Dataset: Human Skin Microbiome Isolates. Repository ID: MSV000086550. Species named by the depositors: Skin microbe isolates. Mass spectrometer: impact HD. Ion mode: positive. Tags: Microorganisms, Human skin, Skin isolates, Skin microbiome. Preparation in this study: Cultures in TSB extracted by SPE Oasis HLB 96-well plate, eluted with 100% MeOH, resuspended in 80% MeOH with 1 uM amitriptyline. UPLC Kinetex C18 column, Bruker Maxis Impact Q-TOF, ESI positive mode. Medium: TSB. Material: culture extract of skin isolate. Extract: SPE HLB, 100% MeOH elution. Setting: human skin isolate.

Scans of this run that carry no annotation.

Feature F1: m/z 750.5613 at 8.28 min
88.085 (100), 89.088 (6), 123.018 (2), 134.981 (2), 158.945 (5), 209.063 (2), 219.041 (2), 226.937 (8), 240.950 (3), 685.436 (96), 686.440 (26), 687.439 (8), 709.378 (2)

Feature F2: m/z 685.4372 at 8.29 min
685.437 (100)

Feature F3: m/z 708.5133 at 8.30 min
439.200 (18), 440.205 (6), 495.262 (81), 496.266 (32), 497.267 (6), 551.326 (100), 552.330 (33), 553.338 (8), 607.391 (85), 608.396 (33), 609.395 (7), 663.456 (55), 664.459 (29), 665.462 (7)

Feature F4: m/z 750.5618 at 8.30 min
88.085 (100), 89.089 (9), 90.951 (4), 226.936 (4), 240.953 (4), 551.332 (2), 685.436 (88), 686.441 (35), 687.448 (9), 703.455 (2), 712.393 (2)

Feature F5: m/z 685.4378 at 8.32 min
685.438 (100)

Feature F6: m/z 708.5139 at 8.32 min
439.198 (20), 440.203 (6), 495.262 (100), 496.266 (31), 497.271 (6), 551.328 (100), 552.330 (44), 553.331 (9), 607.392 (82), 608.395 (42), 609.396 (10), 663.455 (44), 664.457 (35), 665.461 (5)

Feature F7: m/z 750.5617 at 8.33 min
88.085 (100), 89.089 (9), 158.942 (2), 226.938 (3), 551.332 (3), 685.437 (96), 686.442 (31), 687.449 (5)

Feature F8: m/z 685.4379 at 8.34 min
685.438 (100)

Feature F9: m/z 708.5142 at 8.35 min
439.200 (21), 440.205 (6), 495.264 (88), 496.267 (31), 497.270 (8), 551.327 (100), 552.330 (38), 553.334 (6), 607.392 (69), 608.395 (39), 609.397 (8), 663.455 (52), 664.457 (26), 665.459 (7)

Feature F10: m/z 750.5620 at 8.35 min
88.085 (98), 89.089 (6), 685.438 (100), 686.442 (34), 687.449 (5)

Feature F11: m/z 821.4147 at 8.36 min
685.437 (100), 686.441 (51), 687.444 (12)

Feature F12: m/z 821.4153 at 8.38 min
685.437 (100), 686.441 (56), 687.443 (13)

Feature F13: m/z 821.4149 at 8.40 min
685.437 (100), 686.441 (51), 687.443 (12)

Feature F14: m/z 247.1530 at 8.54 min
83.033 (4), 107.035 (8), 124.064 (100), 125.069 (2), 148.067 (25), 165.094 (12)

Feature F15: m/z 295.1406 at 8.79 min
90.950 (100), 158.945 (21), 160.997 (8), 179.050 (6), 226.934 (8), 237.096 (18), 295.138 (6)

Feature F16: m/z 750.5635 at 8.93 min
88.086 (100), 132.967 (7), 158.943 (26), 172.959 (6), 189.031 (6), 193.071 (6), 204.995 (6), 216.906 (7), 226.936 (25), 240.954 (34), 293.134 (7), 685.437 (47), 686.437 (17), 711.375 (6)

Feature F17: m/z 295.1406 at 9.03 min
90.949 (100), 158.943 (19), 160.997 (5), 179.050 (8), 215.991 (9), 226.934 (5), 237.096 (11)

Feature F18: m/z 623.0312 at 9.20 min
200.936 (21), 214.951 (13), 331.945 (13), 351.954 (13), 393.963 (26), 413.977 (10), 415.973 (13), 455.983 (20), 475.988 (21), 477.985 (39), 540.004 (100), 541.009 (13), 558.012 (37), 623.033 (83)

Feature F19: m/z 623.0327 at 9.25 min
200.936 (16), 289.930 (8), 331.944 (13), 351.950 (9), 393.963 (23), 413.971 (12), 415.967 (11), 455.983 (19), 475.990 (20), 477.984 (37), 540.003 (100), 541.005 (9), 558.016 (27), 623.031 (89)

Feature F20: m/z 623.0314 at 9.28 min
214.952 (9), 226.936 (15), 331.945 (11), 351.952 (13), 393.965 (25), 413.972 (18), 415.970 (11), 455.982 (24), 475.988 (27), 477.986 (47), 540.004 (100), 541.006 (11), 558.016 (33), 623.031 (97)

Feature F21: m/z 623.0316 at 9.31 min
200.935 (10), 214.951 (12), 331.944 (11), 351.951 (9), 393.964 (24), 413.969 (14), 415.967 (13), 455.983 (23), 475.990 (19), 477.985 (38), 540.003 (99), 541.009 (10), 558.013 (29), 623.032 (100)

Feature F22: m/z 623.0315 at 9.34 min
289.932 (7), 331.945 (13), 351.949 (8), 393.964 (27), 413.970 (14), 415.966 (12), 455.983 (21), 457.978 (8), 475.990 (25), 477.986 (42), 540.003 (98), 541.007 (12), 558.015 (32), 623.031 (100)

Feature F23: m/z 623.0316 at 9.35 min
289.933 (8), 331.944 (13), 351.953 (10), 353.947 (6), 393.963 (23), 413.970 (14), 415.967 (13), 455.984 (18), 475.990 (24), 477.986 (38), 540.004 (100), 541.004 (10), 558.015 (31), 623.032 (92)

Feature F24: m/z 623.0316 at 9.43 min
289.932 (10), 331.944 (16), 351.951 (10), 393.964 (26), 413.972 (17), 415.967 (14), 455.984 (23), 457.977 (7), 475.990 (27), 477.986 (43), 540.004 (100), 541.007 (10), 558.015 (33), 623.032 (93)

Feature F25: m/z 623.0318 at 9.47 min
289.932 (7), 331.944 (12), 351.951 (9), 393.965 (22), 413.971 (15), 415.967 (14), 455.982 (19), 457.978 (6), 475.989 (24), 477.985 (39), 540.003 (100), 541.007 (10), 558.014 (33), 623.031 (95)

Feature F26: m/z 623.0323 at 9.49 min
289.931 (5), 331.945 (11), 351.953 (10), 393.964 (24), 413.970 (13), 415.967 (13), 455.984 (20), 457.978 (6), 475.990 (20), 477.985 (36), 540.004 (100), 541.007 (9), 558.014 (34), 623.031 (97)

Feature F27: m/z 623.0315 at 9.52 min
289.931 (8), 331.945 (12), 351.951 (8), 393.964 (23), 413.972 (13), 415.965 (15), 455.982 (19), 457.980 (6), 475.990 (21), 477.985 (38), 540.004 (100), 541.007 (10), 558.015 (33), 623.031 (95)

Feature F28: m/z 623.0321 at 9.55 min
289.932 (8), 331.945 (13), 351.952 (9), 393.964 (23), 413.970 (15), 415.966 (14), 455.983 (19), 457.979 (7), 475.989 (22), 477.986 (39), 540.004 (99), 541.005 (9), 558.015 (33), 623.031 (100)

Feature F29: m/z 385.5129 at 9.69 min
116.939 (9), 130.978 (26), 148.991 (25), 164.964 (45), 166.960 (11), 176.990 (8), 191.004 (16), 276.033 (8), 287.943 (8), 301.031 (13), 319.040 (100), 320.047 (11), 321.038 (25), 337.051 (25)

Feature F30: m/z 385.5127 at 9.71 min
116.939 (14), 130.979 (19), 148.990 (48), 164.965 (52), 176.989 (13), 191.005 (24), 276.032 (12), 301.030 (19), 305.026 (14), 306.967 (12), 319.040 (100), 321.037 (47), 337.055 (32), 343.091 (19)
